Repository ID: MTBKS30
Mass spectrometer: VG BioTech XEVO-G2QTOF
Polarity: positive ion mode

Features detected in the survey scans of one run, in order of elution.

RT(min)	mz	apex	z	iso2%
7.89	453.247	1.8e2	-	-
7.89	224.168	1.5e2	-	-
7.89	165.982	1.4e2	-	-
7.90	158.006	3.1e2	-	-
7.90	469.263	2.9e2	-	-
7.93	186.980	2.8e2	-	-
7.93	487.271	2.5e2	-	-
7.95	986.593	5.5e2	-	-
7.95	327.197	4.5e2	-	-
7.95	265.161	2.1e2	-	-
7.95	470.269	1.8e2	-	-
7.96	123.080	7.2e2	-	-
7.96	958.562	7.1e2	-	-
7.96	981.497	6.7e2	-	-
7.96	963.529	4.6e2	-	-
7.96	517.337	4.0e2	1	-
7.96	155.085	2.5e2	-	-
7.98	125.095	8.0e2	-	-
7.98	490.226	1.9e2	-	-
7.98	988.608	1.8e2	-	-
7.98	275.632	1.6e2	-	-
7.98	982.519	1.3e2	-	-
7.98	107.085	1.3e2	-	-
8.00	502.324	1.6e2	-	-
8.01	437.266	6.3e2	-	-
8.01	514.310	3.0e2	-	-
8.01	494.248	1.3e2	-	-
8.03	488.309	4.6e2	-	-
8.03	111.521	2.9e2	-	-
8.06	472.306	2.0e2	-	-
8.06	156.990	1.8e2	-	-
8.07	504.308	2.7e2	-	-
8.07	455.279	1.7e2	-	-
8.07	141.982	1.3e2	-	-
8.07	158.962	3.4e2	-	-
8.07	90.506	2.9e2	-	-
8.07	163.038	2.3e2	-	-
8.07	279.228	1.4e2	-	-
8.08	142.122	1.7e2	-	-
8.08	188.962	1.4e2	-	-
8.08	184.981	3.7e2	-	-
8.08	149.931	1.4e2	-	-
8.09	223.987	1.6e2	-	-
8.09	283.171	1.4e2	-	-
8.09	281.244	2.6e2	-	-
8.09	268.175	1.9e2	-	-
8.09	141.984	1.9e2	-	-
8.10	546.323	3.4e2	-	-
8.10	224.166	1.9e2	-	-
8.10	199.172	1.4e2	-	-
8.11	532.325	1.9e2	-	-
8.11	156.988	1.6e2	-	-
8.12	282.600	2.1e2	2	-
8.12	530.315	1.5e2	-	-
8.12	130.003	1.4e2	-	-
8.12	169.973	1.4e2	-	-
8.12	525.219	1.4e2	-	-
8.12	523.199	1.9e2	-	-
8.12	413.216	1.8e2	-	-
8.13	523.210	4.3e2	1	-
8.14	431.220	5.8e2	1	-
8.14	158.959	2.1e2	-	-
8.14	546.317	1.9e2	1	-
8.14	139.983	1.8e2	-	-
8.14	273.592	1.8e2	-	-
8.14	555.338	1.6e2	-	-
8.14	195.990	1.4e2	-	-
8.15	493.232	5.2e2	-	-
8.15	401.248	4.7e2	1	-
8.15	498.330	4.6e2	-	-
8.16	419.258	8.1e2	1	-
8.16	269.189	7.9e2	1	-
8.16	493.238	4.8e2	-	-
8.16	288.121	4.3e2	-	-
8.16	924.559	3.3e2	-	-
8.16	940.567	1.6e2	-	-
8.16	163.042	1.2e2	-	-
8.17	514.318	8.0e2	1	19
8.17	507.213	6.4e2	-	-
8.17	169.086	5.5e2	-	-
8.17	452.239	1.8e2	-	-
8.18	417.244	5.8e2	-	-
8.18	943.486	3.2e2	-	-
8.18	452.249	2.5e2	-	-
8.18	515.306	2.5e2	-	-
8.18	922.553	2.4e2	-	-
8.18	938.546	1.9e2	-	-
8.18	224.171	1.8e2	-	-
8.18	553.338	1.8e2	-	-
8.18	941.561	1.7e2	-	-
8.18	923.530	1.6e2	-	-
8.22	514.326	6.1e2	1	25
8.22	251.201	4.1e2	-	-
8.22	451.253	3.6e2	-	-
8.22	272.112	2.8e2	2	-
8.22	537.338	1.9e2	-	-
8.22	527.265	1.8e2	-	-
8.22	526.238	1.8e2	-	-
8.22	959.467	1.8e2	-	-
8.23	504.317	5.7e2	-	-
8.23	255.134	3.2e2	-	-
8.23	527.245	3.0e2	-	-
8.23	266.165	2.4e2	-	-
8.23	484.305	2.1e2	-	-
8.23	149.130	2.0e2	-	-
8.23	190.955	1.8e2	-	-
8.23	131.534	1.6e2	-	-
8.23	141.985	1.3e2	-	-
8.23	620.346	1.3e2	-	-
8.25	471.276	6.7e2	-	-
8.26	455.278	2.8e2	-	-
8.26	286.190	1.9e2	-	-
8.26	511.245	4.5e2	-	-
8.26	491.211	4.5e2	-	-
8.27	532.323	1.4e2	-	-
8.27	491.229	3.9e2	-	-
8.27	518.349	3.5e2	-	-
8.27	483.238	3.0e2	-	-
8.27	419.259	2.1e2	-	-
8.27	469.251	1.7e2	-	-
8.27	553.328	1.3e2	-	-
8.28	149.928	1.4e2	-	-
8.28	295.201	1.4e2	-	-
8.28	279.234	2.1e2	-	-
8.28	188.958	1.8e2	-	-
8.28	121.064	1.7e2	-	-
8.28	409.240	1.5e2	-	-
8.29	453.260	4.3e2	-	-
8.29	417.240	4.2e2	-	-
8.29	977.371	1.3e2	-	-
8.29	470.294	6.5e2	-	-
8.29	90.505	3.2e2	-	-
8.29	111.521	3.1e2	-	-
8.29	268.177	1.5e2	-	-
8.29	556.319	1.4e2	-	-
8.29	285.185	7.1e2	-	-
8.29	493.229	1.6e2	-	-
8.30	436.254	2.3e2	-	-
8.30	453.277	1.6e2	-	-
8.30	265.153	1.6e2	-	-
8.30	142.125	1.5e2	-	-
8.30	583.234	1.4e2	-	-
8.30	158.964	2.8e2	-	-
8.30	224.164	2.1e2	-	-
8.30	500.334	1.5e2	-	-
8.30	514.321	1.5e2	-	-
8.30	471.267	1.4e2	-	-
8.31	223.987	1.8e2	-	-
8.31	499.313	1.7e2	-	-
8.31	449.116	1.4e2	-	-
8.31	130.009	2.4e2	-	-
8.31	326.242	1.6e2	-	-
8.31	113.014	1.2e2	-	-
8.31	113.017	2.1e2	-	-
8.31	297.241	1.7e2	-	-
8.31	528.297	1.4e2	-	-
8.32	111.116	2.0e2	-	-
8.32	135.080	1.9e2	-	-
8.32	141.986	1.6e2	-	-
8.33	158.959	2.5e2	-	-
8.33	141.982	1.8e2	-	-
8.33	112.520	1.4e2	-	-
8.33	251.135	1.3e2	-	-
8.33	139.987	3.4e2	-	-
8.33	163.037	2.4e2	-	-
8.33	199.168	1.9e2	-	-
8.33	147.932	1.7e2	-	-
8.33	131.535	1.4e2	-	-
8.36	525.229	1.7e2	-	-
8.36	455.288	1.7e2	-	-
8.36	190.955	1.3e2	-	-
8.37	497.319	8.1e2	-	-
8.37	112.518	2.4e2	-	-
8.37	525.252	2.2e2	-	-
8.37	286.121	2.1e2	-	-
8.37	233.188	2.1e2	-	-
8.37	148.058	1.7e2	-	-
8.37	351.175	1.5e2	-	-
8.37	453.245	1.4e2	-	-
8.37	487.274	1.3e2	-	-
8.38	515.316	5.5e2	-	-
8.38	677.379	5.0e2	1	-
8.38	350.174	4.9e2	2	-
8.38	659.349	4.3e2	-	-
8.38	325.232	4.2e2	-	-
8.38	369.151	3.5e2	-	-
8.38	437.271	2.2e2	-	-
8.38	532.324	2.1e2	-	-
8.38	449.235	1.7e2	-	-
8.38	699.342	1.4e2	-	-
8.40	705.334	6.4e2	2	-
8.40	515.326	5.8e2	-	-
8.40	695.412	4.9e2	-	-
8.40	705.827	4.8e2	-	-
8.40	243.212	4.7e2	-	-
8.40	279.231	4.7e2	-	-
8.40	336.268	2.7e2	-	-
8.41	977.372	2.9e2	1	-
8.41	281.247	2.8e2	-	-
8.41	269.178	2.1e2	-	-
